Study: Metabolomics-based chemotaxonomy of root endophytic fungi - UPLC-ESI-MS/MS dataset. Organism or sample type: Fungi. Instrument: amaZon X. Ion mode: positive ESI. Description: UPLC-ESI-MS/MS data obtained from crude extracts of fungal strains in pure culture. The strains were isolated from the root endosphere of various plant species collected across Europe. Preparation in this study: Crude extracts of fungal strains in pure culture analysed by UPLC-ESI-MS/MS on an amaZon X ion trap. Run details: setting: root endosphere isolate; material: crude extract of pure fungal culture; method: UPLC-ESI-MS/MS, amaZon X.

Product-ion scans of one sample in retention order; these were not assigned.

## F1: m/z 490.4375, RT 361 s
{"masses": [269.0981, 245.0452, 251.1294, 289.0446, 224.1032, 473.1205, 225.1173, 273.0393, 471.1555, 460.2494, 372.9950, 390.9853, 246.0272, 351.0844, 455.2008, 445.0339, 207.0764, 423.1154, 453.1531, 354.1784, 181.0580, 267.1263], "heights": [100, 98, 89, 83, 71, 68, 62, 54, 53, 49, 41, 34, 34, 32, 32, 31, 28, 27, 26, 22, 21, 21]}

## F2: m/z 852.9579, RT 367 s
{"masses": [706.4162, 707.4250, 398.3143, 399.3828, 708.3113, 560.3403, 380.2875, 708.4931, 400.2392, 367.1472, 709.4318, 561.2723, 366.2721, 381.3152, 692.4281], "heights": [100, 50, 22, 6, 6, 5, 3, 3, 2, 2, 1, 1, 1, 1, 1]}

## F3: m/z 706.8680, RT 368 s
{"masses": [560.3329, 561.3140, 398.2779, 399.3152, 380.3085, 562.3121, 381.2270, 366.4257, 384.0217, 383.2095, 563.3655, 526.4285, 384.3066, 324.4037, 367.3042], "heights": [100, 53, 44, 17, 13, 9, 4, 2, 2, 2, 1, 1, 1, 1, 1]}

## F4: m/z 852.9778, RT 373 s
{"masses": [706.4498, 707.4007, 398.3475, 708.3493, 399.3414, 560.3025, 380.3638, 381.3155, 561.3566, 704.5026, 377.1692], "heights": [100, 45, 24, 11, 6, 3, 3, 1, 1, 1, 1]}

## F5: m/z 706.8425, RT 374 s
{"masses": [560.3290, 398.2957, 561.3178, 399.2692, 562.3320, 380.2963, 366.2794, 528.1329, 688.0466, 689.2167, 399.3902, 492.5240, 439.9906, 562.9287, 384.3998, 412.1787, 400.4082, 405.0844, 341.3032], "heights": [100, 35, 33, 11, 10, 7, 3, 2, 2, 2, 2, 2, 2, 2, 2, 1, 1, 1, 1]}

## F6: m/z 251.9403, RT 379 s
{"masses": [233.0866, 139.0210, 205.0802, 209.0287, 168.0482, 173.0295, 235.0589, 175.0558, 189.0948, 234.0934, 166.9961, 168.9955, 191.0445, 179.0662, 177.0846, 160.0844, 219.0481, 207.1542, 193.0728, 141.0464, 232.1469, 119.0366], "heights": [100, 61, 55, 29, 24, 17, 14, 13, 12, 12, 11, 11, 10, 9, 9, 9, 9, 8, 8, 7, 7, 6]}

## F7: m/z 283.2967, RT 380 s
{"masses": [251.0714, 207.0500, 233.0801, 209.0742, 141.0471, 265.2179, 183.0178, 139.0346, 239.0836, 165.0974, 255.1424, 263.0557, 189.1219, 241.1073, 219.0070, 205.0924, 223.0813, 111.0935, 203.1785, 253.2001, 252.0667, 123.0992], "heights": [100, 51, 37, 28, 23, 19, 17, 14, 11, 11, 9, 9, 9, 9, 8, 8, 7, 6, 6, 6, 6, 6]}

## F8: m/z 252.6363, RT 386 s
{"masses": [233.0988, 209.0980, 141.0400, 235.0807, 205.0852, 234.0824, 219.0566, 139.0402, 207.1420, 181.0766, 175.0623, 169.1146, 191.0657, 165.0627, 111.1394, 193.0836, 208.1423, 206.1286, 167.0555, 177.1105, 159.1005, 149.0519], "heights": [100, 43, 27, 26, 22, 17, 16, 13, 12, 12, 11, 9, 9, 9, 8, 8, 7, 6, 5, 5, 5, 4]}

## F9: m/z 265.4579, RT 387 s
{"masses": [203.0755, 247.0474, 204.0753, 219.0198, 139.0129, 248.0636, 215.1659, 191.0554, 176.9925, 135.0533, 233.0728, 175.8967, 152.9765, 234.0219, 107.1043, 183.0968, 178.0435, 175.0189, 111.0755, 253.9279, 176.1492, 146.0844], "heights": [100, 75, 19, 12, 11, 8, 7, 5, 5, 4, 3, 3, 3, 3, 2, 2, 2, 2, 1, 1, 1, 1]}

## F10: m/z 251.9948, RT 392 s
{"masses": [205.0591, 233.0561, 209.0746, 141.0805, 181.0786, 169.0924, 219.0771, 207.1000, 139.0497, 206.0757, 234.1077, 175.0982, 177.1036, 111.1477, 147.1206, 210.0691, 165.1140, 201.0610, 208.0831, 173.0855, 223.0871, 163.1303], "heights": [100, 82, 67, 38, 36, 22, 19, 18, 17, 13, 11, 11, 11, 8, 8, 7, 7, 6, 6, 6, 5, 5]}

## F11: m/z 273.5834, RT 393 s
{"masses": [255.0645, 253.1115, 189.0621, 245.1444, 258.1154, 254.0877, 144.0201, 197.1731, 227.1134, 159.0842, 240.0533, 201.1160, 149.1158, 191.1285, 173.0220, 256.9593, 204.0249, 161.1703, 109.1467, 188.8181, 192.0849, 232.9998], "heights": [100, 73, 51, 49, 46, 42, 42, 36, 36, 34, 32, 30, 29, 27, 25, 24, 23, 23, 23, 22, 22, 20]}

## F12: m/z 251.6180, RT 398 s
{"masses": [205.0512, 209.1052, 233.0844, 141.0547, 219.0885, 181.0480, 139.0232, 169.0515, 207.0238, 177.0524, 210.0621, 111.1139, 191.1166, 175.0913, 131.0820, 208.0282, 163.0812, 220.0662, 234.0812, 179.0861, 167.0914, 206.0974], "heights": [100, 97, 73, 54, 37, 32, 17, 14, 14, 12, 12, 11, 10, 9, 9, 8, 8, 7, 7, 6, 6, 5]}

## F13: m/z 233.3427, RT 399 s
{"masses": [173.0428, 205.0621, 191.0904, 201.0392, 145.0963, 189.0429, 163.0701, 187.0646, 174.0308, 159.0788, 147.0509, 131.1089, 219.0312, 215.0921, 177.0820, 138.9873, 203.0521, 149.0236, 153.0966, 123.1195, 133.1461, 175.0968], "heights": [100, 85, 64, 47, 42, 14, 12, 11, 8, 7, 7, 7, 6, 5, 4, 4, 4, 4, 3, 3, 3, 2]}

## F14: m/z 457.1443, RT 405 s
{"masses": [439.2248, 421.2200, 437.2252, 440.2311, 438.2657, 419.2153, 422.2077, 281.1530, 403.2190, 420.2068, 181.1067, 309.1232, 137.1215, 404.2671, 352.2007, 391.1968, 351.1246, 321.0986, 311.1039, 253.1324, 341.1685, 361.2254], "heights": [100, 82, 68, 39, 32, 31, 24, 23, 21, 14, 14, 12, 12, 10, 10, 10, 9, 9, 8, 8, 8, 7]}

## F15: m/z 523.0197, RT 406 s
{"masses": [273.0833, 505.1119, 504.1944, 503.1833, 274.0810, 270.9875, 233.1104, 487.1415, 485.1472, 221.0775, 269.1556, 209.0013, 289.0301, 506.2306, 421.1801, 321.1085, 448.0687, 469.1412, 441.0048, 365.1119, 268.1505, 182.9731], "heights": [100, 18, 17, 13, 13, 10, 9, 8, 5, 5, 5, 5, 5, 5, 5, 4, 4, 4, 4, 4, 4, 3]}

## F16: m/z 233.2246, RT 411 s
{"masses": [173.0564, 205.0693, 201.0649, 191.0497, 145.1041, 163.1057, 189.1483, 187.0757, 174.0674, 131.0943, 147.0264, 177.1191, 159.0327, 215.0704, 175.0838, 123.0001, 157.0838, 219.0577, 133.1237, 179.1191, 105.1290, 153.0771], "heights": [100, 99, 80, 67, 56, 18, 14, 13, 11, 8, 8, 8, 8, 7, 5, 4, 4, 3, 3, 3, 2, 2]}

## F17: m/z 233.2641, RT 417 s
{"masses": [173.0717, 205.0581, 191.0776, 201.0635, 145.0740, 189.0671, 174.0708, 163.1073, 147.0772, 187.1327, 177.1141, 159.0632, 219.0142, 215.1260, 155.0581, 133.1198, 149.0748, 117.0394, 137.0649, 105.1295, 175.1269, 157.0792], "heights": [100, 91, 83, 78, 55, 17, 14, 13, 11, 10, 8, 6, 6, 5, 4, 4, 3, 3, 2, 2, 2, 2]}

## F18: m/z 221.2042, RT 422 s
{"masses": [165.0889, 183.0714, 203.0543, 175.0865, 147.1127, 137.0843, 161.0970, 184.0058, 123.0235, 193.0208, 204.1088, 177.1237, 176.0743, 185.1195, 166.0786, 148.1615, 175.8355, 179.0417, 184.7917, 157.0392], "heights": [100, 94, 63, 59, 33, 7, 6, 6, 5, 2, 2, 2, 2, 2, 2, 1, 1, 1, 1, 1]}

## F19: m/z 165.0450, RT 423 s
{"masses": [121.0827], "heights": [100]}

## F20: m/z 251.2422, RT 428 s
{"masses": [141.0506, 177.0716, 175.0958, 189.1420, 157.1082, 219.0398, 111.0955, 133.1063, 147.1040, 119.1267, 207.1978, 142.0488, 173.9906, 105.0652, 233.0627, 160.0726, 164.9854, 209.0806, 236.0217, 173.1201, 145.1154, 191.0752], "heights": [100, 34, 22, 13, 11, 11, 7, 7, 6, 6, 4, 3, 3, 3, 2, 2, 2, 2, 2, 1, 1, 1]}

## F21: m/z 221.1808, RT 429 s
{"masses": [165.0500, 183.0681, 203.0583, 175.1075, 137.1205, 147.1219, 123.0691, 135.1119, 159.1739, 166.0492, 211.0219, 173.0446, 193.0987, 203.9960, 190.1154, 184.0593, 202.0260, 119.0842, 176.0335, 124.0843, 157.9278, 200.9907], "heights": [100, 96, 54, 35, 19, 18, 8, 7, 6, 6, 5, 4, 3, 3, 3, 3, 3, 2, 2, 2, 2, 2]}

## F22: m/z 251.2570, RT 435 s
{"masses": [141.0415, 177.0406, 175.0946, 219.0366, 189.0825, 147.1292, 133.1003, 191.1146, 209.0789, 233.1056, 111.0922, 157.0602, 176.1160, 165.0661, 173.9850, 107.0578, 173.1182, 163.0650, 179.1030, 158.9977, 201.0616, 135.1066], "heights": [100, 37, 26, 13, 13, 11, 8, 7, 7, 6, 5, 5, 4, 3, 3, 2, 2, 2, 2, 2, 2, 2]}

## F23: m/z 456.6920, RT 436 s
{"masses": [437.2275, 439.2329, 421.2316, 438.2381, 419.1968, 440.2339, 403.2298, 295.1698, 321.1536, 391.2453, 422.2401, 297.1821, 251.1165, 309.1411, 409.1909, 315.1360, 411.2492, 255.0559, 279.1230, 299.1401, 407.2301, 349.1378], "heights": [100, 85, 57, 39, 25, 24, 18, 14, 13, 13, 12, 11, 10, 10, 9, 9, 9, 9, 8, 8, 8, 8]}

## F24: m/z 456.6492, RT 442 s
{"masses": [437.2282, 439.2247, 438.1691, 421.2599, 419.1810, 401.1900, 403.2407, 440.2152, 349.1486, 420.2834, 307.1091, 299.0686, 259.1571, 251.1131, 391.2035, 319.2694, 291.0686, 402.2318, 293.1462, 173.0473, 377.2103, 289.0970], "heights": [100, 69, 42, 39, 32, 19, 15, 12, 11, 10, 10, 9, 9, 8, 7, 7, 7, 7, 6, 6, 6, 6]}

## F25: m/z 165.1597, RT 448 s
{"masses": [120.9282, 135.0532, 121.1248, 107.0845], "heights": [100, 37, 32, 18]}

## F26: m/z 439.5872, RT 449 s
{"masses": [421.2145, 403.2268, 422.2239, 420.2104, 423.2118, 408.2286, 265.1304, 351.1841, 395.1956, 404.1611, 281.1155, 323.2053, 407.1925, 375.2351, 393.2099, 283.1352, 341.1693, 311.1406, 177.0760, 215.1247, 305.1479, 309.1815], "heights": [100, 29, 25, 23, 20, 13, 12, 11, 11, 11, 11, 9, 9, 9, 8, 8, 8, 7, 7, 7, 7, 7]}

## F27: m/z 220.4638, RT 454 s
{"masses": [165.1210, 145.0474, 173.0100, 125.0571, 135.0551, 107.0965, 190.9819, 147.0508, 159.1410, 127.0841, 201.0546, 163.0455, 183.0233, 181.0530, 174.1709, 157.0940, 137.0277, 191.1392, 123.1155, 122.8979, 121.1469, 203.1348], "heights": [100, 86, 58, 54, 53, 39, 38, 35, 34, 29, 26, 25, 24, 24, 24, 18, 16, 15, 15, 14, 13, 10]}

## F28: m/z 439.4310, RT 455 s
{"masses": [421.2252, 422.2001, 403.2376, 299.1261, 351.1900, 420.2343, 369.1669, 423.2783, 393.2401, 323.1116, 189.0852, 419.2012, 333.1741, 325.1869, 309.2055, 404.1874, 411.2015, 311.1420, 341.1307, 283.1410, 243.0873, 340.2344], "heights": [100, 27, 24, 18, 18, 18, 13, 12, 11, 11, 10, 10, 9, 9, 8, 8, 7, 7, 7, 7, 7, 6]}

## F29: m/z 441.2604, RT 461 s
{"masses": [405.2495, 423.2039, 291.1327, 387.2136, 317.1686, 227.1121, 421.2036, 406.2799, 335.0781, 263.1390, 422.2609, 363.2351, 289.0920, 257.1765, 303.1148, 424.2002, 299.1550, 305.1312, 199.1182, 273.1745, 369.2644, 265.2445], "heights": [100, 46, 41, 32, 23, 22, 21, 21, 16, 16, 14, 14, 13, 13, 13, 12, 11, 11, 10, 9, 8, 8]}

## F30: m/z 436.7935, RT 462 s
{"masses": [419.2147, 417.2279, 401.1925, 321.0942, 279.1081, 420.2111, 391.2392, 337.1297, 418.2036, 349.1248, 365.0660, 281.0965, 305.1729, 407.2050, 269.0773, 389.2409, 361.1254, 402.1815, 353.1313, 251.0478, 261.1050, 219.1852], "heights": [100, 54, 29, 20, 18, 15, 14, 10, 10, 9, 9, 9, 8, 8, 8, 8, 8, 8, 7, 7, 7, 7]}

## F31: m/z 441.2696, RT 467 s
{"masses": [421.2359, 423.2419, 405.2731, 422.3022, 403.2255, 387.2078, 424.2597, 299.0638, 406.2384, 281.1519, 335.2137, 283.1828, 227.1260, 369.2073, 323.2154, 263.1132, 363.2265, 393.3297, 291.1747, 265.1347, 311.1625, 255.1193], "heights": [100, 82, 63, 29, 27, 24, 19, 15, 14, 14, 13, 13, 13, 13, 13, 12, 11, 11, 11, 11, 10, 10]}

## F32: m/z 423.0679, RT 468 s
{"masses": [403.2157, 405.2254, 335.1984, 404.2258, 333.1747, 307.1945, 323.1841, 283.0911, 377.2876, 351.1600, 311.1338, 291.1189, 393.1914, 309.0936, 385.1499, 297.1250, 265.1217, 375.1664, 387.1691, 345.2436, 339.1588, 279.1674], "heights": [100, 87, 27, 26, 23, 17, 17, 16, 16, 15, 15, 14, 13, 13, 13, 13, 13, 12, 12, 12, 11, 11]}

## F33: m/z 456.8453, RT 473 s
{"masses": [439.2413, 437.2315, 421.2265, 440.2130, 438.2105, 419.2091, 235.1081, 339.2014, 403.2387, 422.2141, 323.1279, 269.0962, 411.2459, 385.1914, 420.1886, 369.1281, 404.2379, 317.1029, 401.1762, 309.1326, 351.2854, 261.0532], "heights": [100, 71, 33, 23, 21, 18, 14, 11, 10, 9, 9, 7, 7, 7, 7, 7, 7, 7, 6, 6, 6, 5]}

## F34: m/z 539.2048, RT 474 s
{"masses": [495.1727, 286.9955, 273.0939, 497.1768, 274.1036, 496.1224, 245.0617, 289.0434, 291.0494, 288.0137, 523.1962, 451.1201, 510.1414, 520.3107, 511.1804, 521.1800, 465.1480, 272.0681, 522.1334, 509.1759, 494.1959, 275.1658], "heights": [100, 48, 35, 34, 25, 21, 21, 20, 19, 18, 18, 18, 17, 17, 16, 16, 15, 14, 14, 14, 13, 12]}

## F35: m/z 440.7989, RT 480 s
{"masses": [423.2296, 421.2180, 191.1631, 405.2496, 422.2248, 403.2167, 424.2552, 335.2196, 265.1372, 387.2361, 371.1331, 305.1445, 283.1216, 404.2878, 333.1198, 377.2318, 406.1802, 281.1320, 321.0950, 231.1446, 171.0810, 309.0798], "heights": [100, 97, 57, 46, 31, 26, 19, 18, 12, 12, 11, 11, 11, 11, 10, 10, 9, 9, 9, 9, 8, 8]}

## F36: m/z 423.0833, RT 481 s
{"masses": [405.2165, 403.2080, 353.1622, 243.1400, 351.1097, 257.0880, 404.1867, 341.1992, 406.2181, 354.2012, 325.1949, 335.1553, 333.1013, 387.2478, 277.1530, 307.1304, 323.1985, 365.2002, 327.1281, 377.2471, 337.1400, 297.1227], "heights": [100, 81, 63, 49, 36, 31, 29, 24, 24, 23, 20, 20, 20, 19, 18, 17, 17, 16, 16, 16, 15, 15]}

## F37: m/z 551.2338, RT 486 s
{"masses": [223.0515, 224.0846, 533.2089, 251.0824, 267.0488, 181.0955, 207.0761, 266.0847, 285.0897, 534.2113, 197.0781, 517.1102, 175.0757, 249.1029, 177.0586, 225.0500, 195.0220, 250.0462, 235.0259, 531.2576, 221.0772, 219.1117], "heights": [100, 40, 37, 35, 35, 23, 20, 19, 16, 16, 13, 12, 11, 10, 10, 7, 7, 7, 7, 7, 6, 6]}

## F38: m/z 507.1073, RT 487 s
{"masses": [489.2427, 273.0955, 487.2195, 471.2694, 490.2373, 385.1569, 257.0501, 307.1849, 349.2119, 453.1506, 367.1900, 321.1161, 488.0525, 403.0368, 472.2182, 329.1943, 469.1978, 269.1315, 275.1072, 401.0048, 488.2284, 417.2323], "heights": [100, 64, 37, 34, 28, 23, 22, 13, 12, 12, 12, 11, 11, 11, 11, 10, 9, 9, 8, 8, 8, 8]}

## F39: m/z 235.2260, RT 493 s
{"masses": [191.0926, 159.1337, 189.1293, 203.0819, 176.1205, 175.1315, 147.1551, 207.0776, 185.0731, 217.0571, 157.1486, 131.1598, 161.0867, 193.1066, 179.0781, 133.1264, 119.0832, 151.1105, 165.1070, 144.1084, 135.0997, 141.1288], "heights": [100, 91, 84, 66, 34, 33, 24, 24, 24, 23, 17, 16, 10, 9, 8, 8, 6, 6, 6, 5, 5, 4]}

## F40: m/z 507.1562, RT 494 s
{"masses": [273.0673, 489.1953, 257.0784, 487.1733, 490.2081, 488.2007, 491.2262, 388.0606, 463.1967, 471.1897, 453.2319, 469.1897, 258.1240, 390.1715, 461.0844, 401.1047, 470.2570, 448.7411, 274.1017, 380.1562, 233.1344, 346.2589], "heights": [100, 76, 58, 28, 21, 17, 13, 11, 11, 9, 9, 8, 8, 8, 8, 7, 6, 6, 6, 5, 5, 5]}

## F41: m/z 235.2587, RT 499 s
{"masses": [191.1172, 159.0807, 189.1246, 203.0737, 175.1091, 176.1208, 147.1053, 207.0990, 217.0820, 185.0090, 131.0596, 157.0488, 193.1114, 161.1218, 179.1191, 133.0644, 135.0882, 151.0941, 139.0524, 165.0572, 144.0773, 119.1113], "heights": [100, 85, 58, 56, 31, 30, 21, 19, 17, 17, 14, 14, 11, 9, 6, 6, 5, 5, 4, 4, 3, 3]}

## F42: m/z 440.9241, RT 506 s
{"masses": [421.2116, 423.2129, 405.2122, 231.2426, 281.1698, 422.2420, 428.0844, 307.2139, 322.0693, 259.1343, 335.1738, 429.8326, 371.2231, 351.1663, 229.0662, 277.1419, 393.2401, 357.1669, 260.1232, 325.1413, 360.1396, 387.2472], "heights": [100, 94, 58, 36, 30, 30, 27, 27, 25, 24, 22, 21, 21, 21, 19, 18, 18, 17, 17, 16, 15, 15]}

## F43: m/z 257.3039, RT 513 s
{"masses": [138.0798, 187.0534, 149.1463, 133.0206], "heights": [100, 84, 33, 26]}

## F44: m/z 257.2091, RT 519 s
{"masses": [186.9815, 237.1319, 224.0529, 180.0219, 240.1779, 151.9904, 219.1471, 224.9889, 203.1463, 104.9567], "heights": [100, 85, 62, 34, 30, 17, 15, 15, 13, 10]}

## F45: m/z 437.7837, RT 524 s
{"masses": [421.2377, 419.1487, 303.0481, 420.2001, 393.1224, 281.0844, 403.2055, 363.1630, 351.1642, 304.1120, 280.1092, 418.2799, 283.1221, 275.2142, 391.4113, 203.0998, 297.1167, 253.0855, 305.0959, 189.1048, 243.1152, 232.9243], "heights": [100, 78, 66, 40, 32, 30, 29, 24, 24, 24, 22, 21, 20, 19, 19, 19, 19, 18, 18, 17, 17, 16]}

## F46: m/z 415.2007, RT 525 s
{"masses": [119.0909, 295.0616, 397.1548, 133.0457, 277.0632, 126.9943, 395.2616, 120.0425, 279.1030, 233.0550, 246.9711, 396.1349, 258.9863, 117.0533, 151.0279, 273.1566, 251.1097, 145.0020, 296.0010, 216.9793, 371.2138, 199.1295], "heights": [100, 28, 17, 16, 10, 8, 8, 8, 7, 7, 5, 5, 4, 4, 4, 3, 3, 2, 2, 2, 2, 2]}

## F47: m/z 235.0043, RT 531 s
{"masses": [159.1081, 189.0786, 191.1180, 175.0540, 203.0645, 185.0406, 157.0821, 176.1228, 147.0458, 131.0971, 207.0821, 151.0536, 119.0996, 217.0617, 139.0330, 173.0388, 161.1348, 193.0752, 135.1168, 117.0821, 105.1077, 142.0478], "heights": [100, 94, 72, 59, 57, 43, 40, 34, 33, 31, 30, 23, 20, 15, 15, 14, 12, 12, 10, 10, 10, 10]}

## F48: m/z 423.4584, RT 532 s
{"masses": [405.2386, 335.1580, 406.1965, 327.1624, 353.1472, 339.0988, 387.1732, 349.1603, 313.1531, 283.2020, 336.1438, 311.1346, 273.1106, 388.2235, 297.0781, 341.2232, 309.1754, 175.0847, 407.2459, 231.1366, 199.0194, 323.1232], "heights": [100, 23, 20, 18, 17, 17, 15, 15, 14, 14, 11, 11, 9, 9, 9, 9, 8, 8, 7, 7, 7, 7]}

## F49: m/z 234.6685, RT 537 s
{"masses": [175.0947, 189.0533, 191.0748, 159.1415, 133.1097, 185.0941, 201.1814, 205.1656, 157.1513, 173.1421, 203.0254, 217.0557, 214.9298, 156.0692, 207.1103, 147.0258, 174.0401, 131.1272, 176.0615, 119.1249, 193.0843, 138.9830], "heights": [100, 96, 93, 89, 56, 51, 50, 45, 43, 41, 40, 38, 34, 32, 32, 31, 25, 24, 24, 23, 22, 17]}

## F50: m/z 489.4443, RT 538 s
{"masses": [471.2026, 453.1949, 257.0994, 472.2389, 347.1609, 365.1253, 373.2009, 435.1989, 479.7839, 185.0466, 251.1462, 337.1777, 454.1613, 329.0929, 379.1592, 317.2132, 217.1113, 341.2282, 233.0465, 161.1271, 436.1455, 243.0853], "heights": [100, 29, 23, 21, 20, 17, 17, 13, 9, 9, 8, 8, 8, 7, 7, 7, 6, 6, 6, 6, 6, 6]}

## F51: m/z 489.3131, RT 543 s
{"masses": [471.1929, 453.2250, 472.2637, 470.2237, 435.2781, 454.2094, 451.2079, 251.0479, 455.1293, 383.1302, 452.2692, 345.1456, 469.3112, 273.1507, 347.1423, 373.0768, 195.0897, 348.1650, 425.2456, 311.0908, 365.0799, 409.1312], "heights": [100, 44, 33, 25, 16, 15, 14, 14, 12, 11, 11, 11, 10, 10, 10, 10, 10, 9, 9, 9, 9, 9]}

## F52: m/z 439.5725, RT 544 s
{"masses": [421.2191, 422.2226, 423.2850, 403.2385, 187.0665, 229.1076, 285.1822, 307.2319, 351.1350, 323.1232, 393.2038, 283.1879, 420.1747, 405.1640, 404.3031, 333.1542, 305.1373, 279.1812, 281.1495, 269.1426, 363.1643, 293.1650], "heights": [100, 33, 26, 16, 12, 10, 9, 8, 8, 8, 8, 8, 8, 7, 7, 7, 7, 7, 7, 6, 6, 5]}

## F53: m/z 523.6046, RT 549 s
{"masses": [479.1638, 480.1942, 271.0482, 245.0428, 449.2051, 481.1710, 273.0974, 435.1312, 275.0512, 493.0569, 507.1805, 291.1279, 405.1088, 289.0321, 454.0529, 465.2176, 274.1095, 255.9888, 407.1442, 272.1363, 190.0312, 504.1498], "heights": [100, 36, 36, 20, 20, 15, 14, 11, 10, 10, 9, 7, 6, 5, 4, 4, 4, 4, 3, 3, 3, 3]}

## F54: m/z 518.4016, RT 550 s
{"masses": [184.0396, 500.3249, 501.2773, 185.0428, 499.1512, 197.0400, 233.1010, 487.3235, 473.1061, 391.0483, 219.1235, 447.0480, 443.1157, 498.2095, 455.4574, 441.1708, 347.2734, 502.2227, 324.1781, 317.2093, 322.2178, 460.1852], "heights": [100, 85, 24, 8, 5, 4, 4, 4, 4, 3, 3, 2, 2, 2, 2, 2, 1, 1, 1, 1, 1, 1]}

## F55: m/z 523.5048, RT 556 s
{"masses": [479.1956, 480.1649, 245.0598, 273.0679, 271.0462, 449.1330, 435.1523, 291.0790, 369.0916, 493.2034, 450.2008, 275.1317, 505.2040, 400.1506, 507.1172, 513.9594, 504.1754, 361.1735, 506.2036, 452.0546, 246.1009, 289.0323], "heights": [100, 22, 19, 17, 14, 12, 11, 8, 5, 5, 4, 4, 3, 3, 3, 3, 3, 3, 3, 3, 3, 3]}

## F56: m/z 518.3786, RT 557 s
{"masses": [500.2553, 501.2411, 184.0292, 498.4047, 499.2910, 457.2412, 233.1092, 251.0967, 502.2354, 487.3089, 223.0332, 486.3253, 484.2606, 481.2652, 179.1112, 451.1098, 508.0894, 496.8033, 455.3129, 483.2731, 441.1779, 191.0153], "heights": [100, 34, 31, 11, 9, 6, 5, 3, 3, 3, 3, 3, 2, 2, 2, 2, 2, 2, 2, 1, 1, 1]}

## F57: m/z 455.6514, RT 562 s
{"masses": [235.0864, 437.2283, 236.0900, 399.1600, 287.1292, 439.1371, 221.0916, 411.2378, 159.1013, 438.1784, 233.1423, 231.0690, 225.1552, 355.1460, 165.1581, 189.0249, 373.1637, 301.0902, 269.1739, 203.1164, 185.1012, 419.2485], "heights": [100, 24, 13, 8, 7, 6, 6, 6, 5, 5, 5, 5, 5, 4, 4, 4, 4, 4, 4, 4, 3, 3]}

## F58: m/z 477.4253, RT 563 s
{"masses": [257.0836, 458.2463, 459.2267, 243.0765, 258.0714, 441.3055, 469.8968, 460.1851, 371.0538, 280.0193, 296.3611, 433.2281, 368.9286, 440.2854, 458.4667, 434.1857, 371.3065, 423.3115, 443.2216, 291.1060, 377.6509, 311.0709], "heights": [100, 44, 31, 24, 16, 10, 8, 8, 7, 7, 7, 7, 5, 5, 5, 4, 4, 4, 4, 4, 4, 3]}

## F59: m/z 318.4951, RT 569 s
{"masses": [300.2385, 282.2668, 301.2614, 283.2740, 265.2791, 264.2273, 270.2747, 252.1838, 266.2748], "heights": [100, 65, 19, 13, 10, 4, 4, 2, 1]}

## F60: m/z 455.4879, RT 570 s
{"masses": [235.0865, 437.2673, 236.1109, 439.2390, 436.1691, 269.0645, 203.0573, 411.2111, 419.1976, 169.1139, 221.0897, 399.1165, 207.0760, 301.1789, 421.1658, 270.0347, 397.1566, 213.0619, 438.2785, 259.1423, 176.0781, 409.3137], "heights": [100, 24, 14, 8, 7, 7, 6, 6, 6, 6, 6, 5, 5, 5, 4, 4, 4, 4, 4, 4, 4, 4]}

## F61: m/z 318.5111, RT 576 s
{"masses": [300.2559, 282.2544, 301.2542, 283.2485, 265.2960, 264.2289, 270.2659, 252.3082, 124.9280, 190.9591, 283.8053, 271.1337, 254.2647, 299.7563, 153.1165], "heights": [100, 61, 24, 12, 7, 5, 4, 3, 1, 1, 1, 1, 1, 1, 1]}

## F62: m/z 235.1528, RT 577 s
{"masses": [191.1094, 159.0678, 175.1082, 189.1049, 203.0492, 185.0670, 157.0782, 193.1501, 207.0700, 176.0858, 147.1648, 151.0958, 217.0486, 179.0760, 131.0508, 161.1527, 165.0278, 144.0808, 139.0364, 141.0350, 202.1010, 149.0282], "heights": [100, 98, 80, 73, 59, 47, 33, 28, 27, 26, 24, 24, 18, 17, 16, 14, 13, 9, 9, 6, 6, 6]}

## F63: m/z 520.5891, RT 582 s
{"masses": [184.0111, 502.2885, 503.2855, 185.0723], "heights": [100, 79, 19, 5]}
